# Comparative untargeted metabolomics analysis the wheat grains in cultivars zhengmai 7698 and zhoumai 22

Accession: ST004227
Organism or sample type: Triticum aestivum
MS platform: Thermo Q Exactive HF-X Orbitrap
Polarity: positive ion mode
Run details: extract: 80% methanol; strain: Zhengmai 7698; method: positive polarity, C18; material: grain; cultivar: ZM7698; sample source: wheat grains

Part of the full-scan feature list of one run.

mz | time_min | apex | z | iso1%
107.2873 | 9.76 | 4.5e6 | - | -
485.3603 | 9.76 | 4.1e6 | - | -
306.2791 | 9.76 | 3.8e6 | - | -
479.3132 | 9.76 | 3.7e6 | - | -
755.5406 | 9.76 | 3.7e6 | - | -
629.4749 | 9.76 | 3.5e6 | - | -
118.9791 | 9.76 | 3.4e6 | - | -
767.5389 | 9.76 | 3.4e6 | 1 | 71
288.9217 | 9.76 | 1.5e7 | - | -
163.0131 | 9.76 | 1.0e7 | - | -
457.3495 | 9.76 | 9.8e6 | - | -
220.9347 | 9.76 | 8.6e6 | - | -
369.2974 | 9.76 | 8.3e6 | 1 | 28
745.4777 | 9.76 | 7.1e6 | 1 | 57
413.2661 | 9.76 | 6.2e6 | - | -
397.2923 | 9.76 | 5.9e6 | - | -
1025.5715 | 9.76 | 4.9e6 | 1 | 72
424.8964 | 9.76 | 4.7e6 | - | -
294.9387 | 9.76 | 4.5e6 | - | -
133.0025 | 9.76 | 4.5e6 | - | -
368.4250 | 9.76 | 4.4e6 | 1 | 35
356.9094 | 9.76 | 4.2e6 | - | -
164.9846 | 9.76 | 3.8e6 | - | -
203.0528 | 9.76 | 3.7e6 | - | -
578.5119 | 9.76 | 3.7e6 | - | -
566.8884 | 9.76 | 3.5e6 | - | -
809.5794 | 9.76 | 3.4e6 | - | -
657.5054 | 9.76 | 3.4e6 | - | -
326.3052 | 9.77 | 1.9e7 | 1 | 19
141.0310 | 9.77 | 9.2e6 | - | -
851.5491 | 9.77 | 6.4e6 | - | -
868.5306 | 9.77 | 6.0e6 | - | -
498.9010 | 9.77 | 4.3e6 | - | -
463.3184 | 9.77 | 4.3e6 | - | -
653.4752 | 9.77 | 4.2e6 | - | -
256.0791 | 9.77 | 4.0e6 | - | -
933.7137 | 9.77 | 4.0e6 | - | -
595.2851 | 9.78 | 1.9e7 | 1 | 30
617.2673 | 9.78 | 1.7e7 | 1 | 31
299.1957 | 9.78 | 9.7e6 | - | -
362.9260 | 9.78 | 7.3e6 | - | -
754.5381 | 9.78 | 6.6e6 | - | -
311.2191 | 9.78 | 5.3e6 | - | -
615.4960 | 9.78 | 3.7e6 | - | -
429.3724 | 9.79 | 1.3e7 | 1 | 34
393.2973 | 9.79 | 9.1e6 | - | -
643.5269 | 9.79 | 7.6e6 | 1 | 30
501.3758 | 9.79 | 7.2e6 | - | -
791.4809 | 9.79 | 4.0e6 | - | -
302.1444 | 9.79 | 3.4e6 | - | -
537.5351 | 9.80 | 2.1e7 | 1 | 35
325.7551 | 9.80 | 1.3e7 | 2 | 61
399.2592 | 9.80 | 8.3e6 | - | -
612.3252 | 9.80 | 7.9e6 | - | -
545.4023 | 9.80 | 6.0e6 | - | -
375.2479 | 9.80 | 4.5e6 | - | -
382.2800 | 9.80 | 4.4e6 | - | -
350.2569 | 9.81 | 1.5e7 | 2 | 54
327.2205 | 9.81 | 9.9e6 | - | -
239.2368 | 9.81 | 9.8e6 | - | -
437.2182 | 9.81 | 8.7e6 | - | -
489.2409 | 9.81 | 5.8e6 | - | -
505.2057 | 9.81 | 5.6e6 | - | -
490.8933 | 9.82 | 2.1e7 | 2 | 63
683.5432 | 9.82 | 2.0e7 | - | -
696.5084 | 9.82 | 1.9e7 | - | -
520.3401 | 9.82 | 9.9e6 | - | -
369.2401 | 9.82 | 8.9e6 | - | -
467.3939 | 9.82 | 7.1e6 | - | -
271.2630 | 9.82 | 6.8e6 | - | -
483.2237 | 9.82 | 6.6e6 | - | -
283.2582 | 9.83 | 1.3e7 | - | -
631.5269 | 9.83 | 1.1e7 | - | -
1306.9349 | 9.83 | 7.6e6 | - | -
348.3104 | 9.83 | 6.6e6 | - | -
122.1046 | 9.83 | 4.4e6 | - | -
607.0262 | 9.84 | 1.9e7 | 2 | 116
399.3255 | 9.84 | 1.5e7 | - | -
185.1731 | 9.84 | 1.3e7 | - | -
1222.8910 | 9.84 | 5.1e6 | - | -
305.2432 | 9.84 | 2.1e7 | - | -
485.2634 | 9.84 | 1.1e7 | - | -
1043.7030 | 9.84 | 1.0e7 | - | -
305.6809 | 9.84 | 9.8e6 | - | -
567.5637 | 9.84 | 6.9e6 | - | -
165.1638 | 9.85 | 1.2e7 | - | -
608.0298 | 9.85 | 9.9e6 | - | -
282.5781 | 9.85 | 7.6e6 | - | -
305.1670 | 9.85 | 7.3e6 | - | -
546.3435 | 9.85 | 4.9e6 | - | -
583.5271 | 9.86 | 2.2e7 | - | -
205.1952 | 9.86 | 2.1e7 | - | -
139.1117 | 9.86 | 1.9e7 | - | -
794.6113 | 9.86 | 1.1e7 | - | -
282.5237 | 9.86 | 1.0e7 | - | -
288.2872 | 9.86 | 8.8e6 | - | -
303.9828 | 9.86 | 8.5e6 | - | -
178.1672 | 9.86 | 6.5e6 | - | -
153.1274 | 9.87 | 2.3e7 | - | -
1303.9169 | 9.87 | 1.9e7 | 1 | 66
223.2057 | 9.87 | 1.9e7 | - | -
281.9831 | 9.87 | 1.8e7 | - | -
181.1588 | 9.87 | 1.6e7 | - | -
303.9295 | 9.87 | 1.2e7 | - | -
151.1481 | 9.87 | 1.1e7 | - | -
282.5707 | 9.87 | 9.9e6 | - | -
140.8848 | 9.87 | 8.1e6 | - | -
157.1417 | 9.87 | 7.2e6 | - | -
723.1594 | 9.87 | 2.3e7 | 2 | 138
574.5352 | 9.87 | 2.1e7 | 2 | 77
199.1888 | 9.87 | 2.0e7 | - | -
111.0807 | 9.87 | 1.9e7 | - | -
125.0961 | 9.87 | 1.8e7 | - | -
195.1745 | 9.87 | 1.7e7 | - | -
123.1169 | 9.87 | 1.6e7 | - | -
564.5020 | 9.87 | 1.0e7 | - | -
439.2217 | 9.87 | 9.7e6 | - | -
137.1324 | 9.87 | 9.0e6 | - | -
140.8874 | 9.87 | 6.5e6 | - | -
209.1900 | 9.88 | 2.0e7 | - | -
167.1431 | 9.88 | 1.8e7 | - | -
107.0858 | 9.88 | 1.6e7 | - | -
109.0650 | 9.88 | 1.4e7 | - | -
105.0701 | 9.88 | 1.1e7 | - | -
283.3193 | 9.88 | 6.8e6 | - | -
179.1795 | 9.88 | 5.3e6 | - | -
171.1573 | 9.88 | 9.2e6 | - | -
283.5476 | 9.89 | 9.8e6 | - | -
282.3286 | 9.90 | 1.5e7 | - | -
302.2549 | 9.90 | 5.4e6 | - | -
467.3131 | 9.90 | 1.9e7 | - | -
382.2038 | 9.90 | 7.4e6 | - | -
221.6169 | 9.91 | 1.7e7 | - | -
508.2727 | 9.91 | 1.2e7 | - | -
143.1258 | 9.91 | 8.6e6 | - | -
320.2260 | 9.91 | 8.0e6 | - | -
588.5427 | 9.91 | 8.0e6 | - | -
266.2476 | 9.91 | 6.4e6 | - | -
433.2325 | 9.91 | 5.9e6 | - | -
282.1966 | 9.92 | 2.5e7 | - | -
304.1687 | 9.92 | 2.2e7 | 1 | 28
320.2349 | 9.92 | 1.9e7 | 1 | 28
198.2217 | 9.92 | 1.4e7 | - | -
467.2766 | 9.92 | 4.6e6 | - | -
221.6233 | 9.92 | 2.0e7 | - | -
282.3541 | 9.92 | 1.6e7 | - | -
282.2163 | 9.92 | 1.6e7 | - | -
300.9625 | 9.92 | 1.6e7 | - | -
631.5261 | 9.92 | 7.4e6 | - | -
795.6136 | 9.92 | 6.3e6 | - | -
563.7982 | 9.92 | 4.9e6 | - | -
282.2354 | 9.93 | 2.3e7 | - | -
529.2510 | 9.93 | 2.0e7 | 1 | 22
281.0183 | 9.93 | 1.0e7 | - | -
302.8501 | 9.93 | 8.2e6 | - | -
281.8142 | 9.93 | 4.7e6 | - | -
283.3062 | 9.94 | 1.3e7 | - | -
584.0292 | 9.94 | 9.1e6 | - | -
634.1503 | 9.94 | 6.9e6 | - | -
754.5371 | 9.94 | 6.2e6 | - | -
282.3480 | 9.94 | 1.0e7 | - | -
434.2187 | 9.94 | 1.0e7 | - | -
633.1500 | 9.94 | 8.5e6 | - | -
362.9262 | 9.94 | 6.5e6 | - | -
303.7408 | 9.94 | 4.7e6 | - | -
647.5029 | 9.95 | 2.4e7 | 1 | 49
305.2849 | 9.95 | 2.0e7 | - | -
793.4969 | 9.95 | 7.7e6 | - | -
440.2354 | 9.95 | 5.0e6 | - | -
281.2668 | 9.95 | 4.0e6 | - | -
928.7759 | 9.96 | 6.0e6 | - | -
307.2709 | 9.96 | 2.3e7 | - | -
282.5237 | 9.96 | 1.1e7 | - | -
352.2520 | 9.96 | 9.8e6 | - | -
502.2059 | 9.96 | 5.4e6 | - | -
632.5268 | 9.96 | 4.0e6 | - | -
301.7542 | 9.97 | 1.8e7 | - | -
282.3385 | 9.97 | 1.8e7 | - | -
304.3278 | 9.97 | 1.7e7 | - | -
304.1994 | 9.97 | 1.3e7 | 3 | 76
303.9831 | 9.97 | 1.2e7 | - | -
282.0303 | 9.97 | 1.2e7 | - | -
331.2607 | 9.97 | 5.6e6 | - | -
305.1646 | 9.98 | 4.9e6 | - | -
283.1931 | 9.98 | 4.1e6 | - | -
304.2049 | 9.98 | 2.3e7 | - | -
282.2290 | 9.98 | 2.0e7 | - | -
382.2797 | 9.98 | 7.8e6 | - | -
453.3545 | 9.99 | 6.6e6 | - | -
457.3499 | 9.99 | 6.2e6 | - | -
768.5683 | 9.99 | 6.0e6 | - | -
304.1635 | 10.00 | 2.5e7 | - | -
304.2170 | 10.00 | 1.5e7 | - | -
304.3521 | 10.00 | 1.1e7 | - | -
282.3601 | 10.00 | 9.5e6 | - | -
282.5706 | 10.00 | 5.7e6 | - | -
606.4827 | 10.01 | 1.8e7 | 1 | 39
304.3642 | 10.01 | 1.2e7 | - | -
282.3715 | 10.01 | 1.0e7 | - | -
263.2371 | 10.01 | 9.8e6 | - | -
881.7382 | 10.01 | 7.7e6 | - | -
363.2869 | 10.01 | 5.8e6 | - | -
501.3759 | 10.01 | 5.4e6 | - | -
668.4541 | 10.01 | 5.4e6 | - | -
413.3237 | 10.01 | 4.9e6 | - | -
584.4891 | 10.01 | 4.3e6 | - | -
531.4863 | 10.01 | 4.3e6 | - | -
521.3439 | 10.01 | 4.2e6 | - | -
522.3760 | 10.01 | 3.6e6 | - | -
431.2344 | 10.01 | 3.5e6 | - | -
379.3357 | 10.02 | 2.3e7 | 1 | 35
303.9299 | 10.02 | 1.1e7 | - | -
769.4984 | 10.02 | 1.1e7 | 1 | 46
929.6547 | 10.02 | 1.0e7 | 1 | 74
738.5039 | 10.02 | 7.5e6 | 1 | 49
487.2973 | 10.02 | 7.3e6 | 1 | 47
519.3250 | 10.02 | 4.7e6 | - | -
369.2977 | 10.02 | 4.2e6 | - | -
349.2714 | 10.02 | 3.7e6 | - | -
716.5217 | 10.02 | 3.6e6 | - | -
281.2474 | 10.02 | 3.6e6 | - | -
335.1668 | 10.03 | 1.0e7 | - | -
693.3246 | 10.03 | 9.8e6 | 1 | 64
304.1980 | 10.03 | 8.1e6 | - | -
389.3022 | 10.03 | 5.0e6 | - | -
997.6430 | 10.03 | 4.5e6 | - | -
1231.8779 | 10.03 | 3.8e6 | - | -
551.5032 | 10.03 | 3.6e6 | - | -
531.2609 | 10.04 | 2.4e7 | 1 | 37
695.4206 | 10.04 | 2.4e7 | 1 | 44
509.2789 | 10.04 | 2.2e7 | 1 | 33
335.2430 | 10.04 | 1.8e7 | 1 | 30
337.2051 | 10.04 | 1.4e7 | 1 | 23
621.4164 | 10.04 | 1.3e7 | 1 | 42
605.4523 | 10.04 | 8.7e6 | 1 | 44
816.5734 | 10.04 | 5.5e6 | - | -
337.1669 | 10.04 | 4.4e6 | - | -
591.4955 | 10.05 | 2.6e7 | 1 | 40
1106.7735 | 10.05 | 6.4e6 | 1 | 72
629.5108 | 10.05 | 5.4e6 | - | -
411.3624 | 10.05 | 4.8e6 | - | -
817.5425 | 10.05 | 4.6e6 | - | -
243.1105 | 10.05 | 4.5e6 | - | -
689.4034 | 10.05 | 4.1e6 | - | -
838.5560 | 10.05 | 3.6e6 | - | -
757.3915 | 10.05 | 3.4e6 | - | -
465.2976 | 10.06 | 2.6e7 | 1 | 29
303.2297 | 10.06 | 1.9e7 | - | -
387.1816 | 10.06 | 1.3e7 | 1 | 28
227.1156 | 10.06 | 6.5e6 | - | -
367.2696 | 10.06 | 5.7e6 | - | -
763.4084 | 10.06 | 5.1e6 | - | -
579.3862 | 10.06 | 4.9e6 | - | -
391.3185 | 10.06 | 4.9e6 | - | -
443.3339 | 10.06 | 4.8e6 | - | -
675.4865 | 10.06 | 4.5e6 | - | -
341.1854 | 10.06 | 4.3e6 | - | -
703.4758 | 10.06 | 4.2e6 | - | -
831.3958 | 10.06 | 4.1e6 | - | -
302.2455 | 10.07 | 2.6e7 | 1 | 23
339.2896 | 10.07 | 9.2e6 | 1 | 28
357.2999 | 10.07 | 7.3e6 | 1 | 24
413.3410 | 10.07 | 3.6e6 | - | -
437.3599 | 10.07 | 2.4e7 | 1 | 30
301.1411 | 10.07 | 2.1e7 | - | -
679.4753 | 10.07 | 1.2e7 | 1 | 49
409.2712 | 10.07 | 1.0e7 | 1 | 27
429.2974 | 10.07 | 8.9e6 | 1 | 30
435.3232 | 10.07 | 8.6e6 | 1 | 32
791.4803 | 10.07 | 7.5e6 | - | -
455.1691 | 10.07 | 7.2e6 | - | -
267.1567 | 10.07 | 5.5e6 | - | -
551.5507 | 10.07 | 4.7e6 | - | -
760.4866 | 10.07 | 4.5e6 | 1 | 50
665.1483 | 10.07 | 4.5e6 | - | -
437.1931 | 10.07 | 4.0e6 | - | -
399.3079 | 10.07 | 3.9e6 | - | -
407.3156 | 10.07 | 3.9e6 | - | -
485.3604 | 10.07 | 3.4e6 | - | -
366.3730 | 10.08 | 7.9e6 | - | -
529.1733 | 10.08 | 7.3e6 | - | -
597.1609 | 10.08 | 6.5e6 | 1 | 29
523.1567 | 10.08 | 6.3e6 | - | -
573.5332 | 10.08 | 5.8e6 | - | -
822.5631 | 10.08 | 5.7e6 | 1 | 60
800.5787 | 10.08 | 4.9e6 | - | -
447.2691 | 10.08 | 3.8e6 | - | -
815.4806 | 10.08 | 3.5e6 | - | -
383.3671 | 10.09 | 1.0e7 | 1 | 33
304.2444 | 10.09 | 9.6e6 | - | -
185.0422 | 10.09 | 4.1e6 | - | -
479.3863 | 10.09 | 3.6e6 | - | -
872.5384 | 10.10 | 1.6e7 | 1 | 48
510.3553 | 10.10 | 1.2e7 | 1 | 31
532.3372 | 10.10 | 1.1e7 | 1 | 27
710.5174 | 10.10 | 5.9e6 | 1 | 49
866.6684 | 10.10 | 4.3e6 | - | -
445.2923 | 10.10 | 4.3e6 | - | -
388.3548 | 10.11 | 2.4e7 | 1 | 28
465.3341 | 10.11 | 6.8e6 | 1 | 30
410.7618 | 10.11 | 6.8e6 | 1 | 35
278.2455 | 10.11 | 6.2e6 | - | -
548.3712 | 10.11 | 5.9e6 | - | -
512.5037 | 10.12 | 2.5e7 | 1 | 36
587.4285 | 10.12 | 8.6e6 | 1 | 42
451.3182 | 10.12 | 6.5e6 | - | -
135.0327 | 10.12 | 5.5e6 | - | -
671.4850 | 10.12 | 5.4e6 | 1 | 37
792.4833 | 10.12 | 3.8e6 | - | -
717.5269 | 10.13 | 3.4e6 | - | -
570.3528 | 10.14 | 7.2e6 | 1 | 34
874.5514 | 10.14 | 6.1e6 | - | -
250.1778 | 10.14 | 5.6e6 | - | -
542.3220 | 10.14 | 5.1e6 | - | -
538.5387 | 10.15 | 2.2e7 | - | -
408.3082 | 10.15 | 6.8e6 | 1 | 37
183.0629 | 10.15 | 6.8e6 | - | -
601.4788 | 10.15 | 5.6e6 | 1 | 38
509.3446 | 10.16 | 7.8e6 | - | -
1096.0453 | 10.16 | 6.1e6 | 1 | 81
401.3023 | 10.16 | 4.8e6 | 1 | 37
621.3009 | 10.16 | 4.7e6 | 1 | 32
643.2828 | 10.16 | 4.4e6 | 1 | 31
562.5274 | 10.16 | 4.0e6 | - | -
103.0070 | 10.17 | 4.2e6 | - | -
220.9346 | 10.18 | 1.1e7 | - | -
181.0384 | 10.18 | 7.7e6 | - | -
392.3128 | 10.18 | 4.7e6 | - | -
539.5421 | 10.18 | 4.2e6 | - | -
291.2682 | 10.19 | 2.1e7 | 1 | 25
392.2468 | 10.19 | 4.2e6 | - | -
398.2644 | 10.19 | 3.5e6 | - | -
497.3233 | 10.19 | 3.3e6 | - | -
561.5238 | 10.20 | 2.6e7 | - | -
305.2452 | 10.20 | 6.4e6 | 1 | 20
371.2942 | 10.20 | 6.0e6 | - | -
167.0227 | 10.20 | 4.7e6 | - | -
635.4648 | 10.20 | 4.7e6 | 1 | 46
573.1468 | 10.21 | 1.7e7 | 1 | 47
445.2712 | 10.21 | 7.7e6 | 1 | 27
385.2259 | 10.21 | 6.6e6 | - | -
543.1000 | 10.21 | 5.6e6 | 1 | 53
543.3501 | 10.22 | 5.0e6 | - | -
459.2480 | 10.22 | 3.8e6 | - | -
559.5577 | 10.22 | 3.6e6 | - | -
330.2949 | 10.22 | 3.4e6 | - | -
667.4153 | 10.23 | 5.7e6 | 1 | 44
409.2716 | 10.23 | 4.9e6 | - | -
397.3829 | 10.24 | 8.0e6 | 1 | 32
1175.8677 | 10.24 | 7.5e6 | 1 | 72
634.8758 | 10.24 | 6.0e6 | - | -
601.3724 | 10.24 | 5.1e6 | - | -
702.8636 | 10.24 | 5.0e6 | - | -
356.9094 | 10.24 | 4.7e6 | - | -
351.2869 | 10.24 | 4.0e6 | - | -
362.9261 | 10.25 | 1.3e7 | - | -
463.3183 | 10.25 | 8.7e6 | 1 | 36
441.3354 | 10.25 | 4.8e6 | 1 | 37
615.4018 | 10.25 | 4.6e6 | 1 | 40
515.2627 | 10.25 | 3.7e6 | - | -
492.8839 | 10.25 | 3.6e6 | - | -
801.5479 | 10.26 | 1.3e7 | - | -
861.5119 | 10.26 | 7.2e6 | 1 | 62
487.3594 | 10.26 | 3.4e6 | - | -
288.9219 | 10.27 | 1.8e7 | - | -
498.9012 | 10.27 | 9.7e6 | - | -
424.8967 | 10.27 | 6.1e6 | - | -
696.3895 | 10.27 | 4.9e6 | - | -
566.8884 | 10.28 | 7.9e6 | - | -
203.0527 | 10.28 | 4.3e6 | - | -
327.2893 | 10.28 | 4.2e6 | - | -
1152.0246 | 10.28 | 4.1e6 | 1 | 79
495.3653 | 10.29 | 1.4e7 | 1 | 25
421.3286 | 10.29 | 6.5e6 | 1 | 24
405.2977 | 10.29 | 5.8e6 | - | -
770.8503 | 10.29 | 3.6e6 | - | -
430.9137 | 10.30 | 1.8e7 | 1 | 8
539.3494 | 10.30 | 4.7e6 | - | -
157.0835 | 10.30 | 4.3e6 | - | -
431.3131 | 10.30 | 4.1e6 | - | -
409.2923 | 10.30 | 3.5e6 | - | -
546.3524 | 10.31 | 8.8e6 | 1 | 28
555.2667 | 10.31 | 8.6e6 | 1 | 27
615.4474 | 10.31 | 6.0e6 | 1 | 49
460.4515 | 10.31 | 4.8e6 | - | -
250.1778 | 10.31 | 4.6e6 | - | -
408.3081 | 10.31 | 3.9e6 | 1 | 31
533.2851 | 10.32 | 7.6e6 | 1 | 30
561.3756 | 10.32 | 5.8e6 | 1 | 39
270.2792 | 10.33 | 1.4e7 | 1 | 18
292.2611 | 10.33 | 1.3e7 | 1 | 19
876.5697 | 10.34 | 9.3e6 | 1 | 48
545.3423 | 10.34 | 8.3e6 | - | -
483.3679 | 10.34 | 6.0e6 | 1 | 31
315.2295 | 10.34 | 4.0e6 | - | -
631.4688 | 10.35 | 1.7e7 | 1 | 39
610.5404 | 10.35 | 1.3e7 | 1 | 44
425.3412 | 10.35 | 1.2e7 | 1 | 30
615.5420 | 10.36 | 6.8e6 | 1 | 47
379.3182 | 10.36 | 4.8e6 | - | -
